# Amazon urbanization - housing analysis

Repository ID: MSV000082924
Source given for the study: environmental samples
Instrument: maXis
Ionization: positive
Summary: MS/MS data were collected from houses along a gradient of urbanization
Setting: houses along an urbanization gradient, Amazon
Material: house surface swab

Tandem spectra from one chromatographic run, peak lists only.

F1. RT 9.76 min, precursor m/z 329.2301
329.2305 100
165.1089 10
244.1082 10
158.9651 9
277.1789 8
295.1931 8
285.1391 8
293.2100 8
312.2197 8
293.1711 7
245.8757 7
261.1082 7
155.1059 7
171.1172 7
191.1086 7
263.1230 7
290.1798 7
205.1426 6

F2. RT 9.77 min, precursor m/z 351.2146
351.2144 100
335.2765 17
349.1990 15
333.1621 10
291.2001 8
133.0866 6
222.0759 5
349.2639 5
151.0963 5
267.1922 5
336.2922 5
113.1307 5
135.1023 5
99.1157 5
172.0938 5
283.1451 5
306.0400 5
334.3061 5

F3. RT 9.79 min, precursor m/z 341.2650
341.2670 100
218.0883 13
311.1665 12
165.0986 12
301.1379 11
254.1519 11
165.9298 10
186.1149 10
301.2177 10
207.1119 9
257.1525 9
205.1225 8
167.0688 8
164.0835 8
206.0803 8
239.1513 8
283.1081 7
224.0056 7

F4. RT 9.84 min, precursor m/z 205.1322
205.1317 100
130.0858 34
101.0608 33
178.1232 25
136.0792 23
148.0838 23
165.1140 22
101.9641 22
122.0937 21
189.0939 20
107.0857 19
148.1128 19
163.0995 19
160.0721 19
190.1067 19
149.0191 18
162.1007 18
94.0692 17

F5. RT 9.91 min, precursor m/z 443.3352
443.3339 100
274.0468 9
441.3081 8
441.1901 8
172.0938 8
158.9648 7
203.0523 6
399.2510 6
214.2553 6
375.2122 6
199.0748 6
387.2136 6
166.1093 6
109.0615 5
426.2249 5
180.0414 5
257.1081 5
441.4167 5

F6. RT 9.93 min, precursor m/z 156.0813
156.0803 100
137.0759 7
109.0739 6
113.1032 5
93.0711 5
97.0718 5
96.0794 5
140.1043 4
99.0899 4

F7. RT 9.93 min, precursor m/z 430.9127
226.9519 100
429.3137 72
158.9630 61
90.9747 46
362.9280 35
429.2215 24
265.1520 19
323.1363 19
144.0211 19
227.9597 17
355.1849 16
135.1138 15
304.0573 15
216.1171 15
228.9631 15
279.9760 15
148.1079 15
345.2110 15

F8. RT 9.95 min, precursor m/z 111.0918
111.0916 100
79.0001 11
91.0113 10
97.0092 10
74.9400 8
88.0020 8
100.1117 4

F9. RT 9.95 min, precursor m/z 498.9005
267.1588 100
254.1108 84
158.9615 57
496.5707 54
268.1211 53
172.0956 53
218.1355 44
362.9375 43
86.0990 39
425.7776 37
457.3521 35
496.3215 35
465.1553 33
477.1340 32
497.3674 32
186.1096 30
226.9548 30
456.1141 29

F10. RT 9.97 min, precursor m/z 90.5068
87.0043 100
88.0043 73
88.0234 53
79.0176 50
77.9984 37
89.0027 18
78.9990 17
83.9979 11
76.9305 7

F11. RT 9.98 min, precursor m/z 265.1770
207.1232 100
206.1470 77
208.1346 62
244.1205 60
238.1839 52
176.0121 51
114.9181 49
148.0934 48
179.1035 43
263.1293 42
154.9103 40
188.0019 40
194.9727 40
134.0575 39
165.1153 39
158.9948 38
172.8613 38
175.9172 37
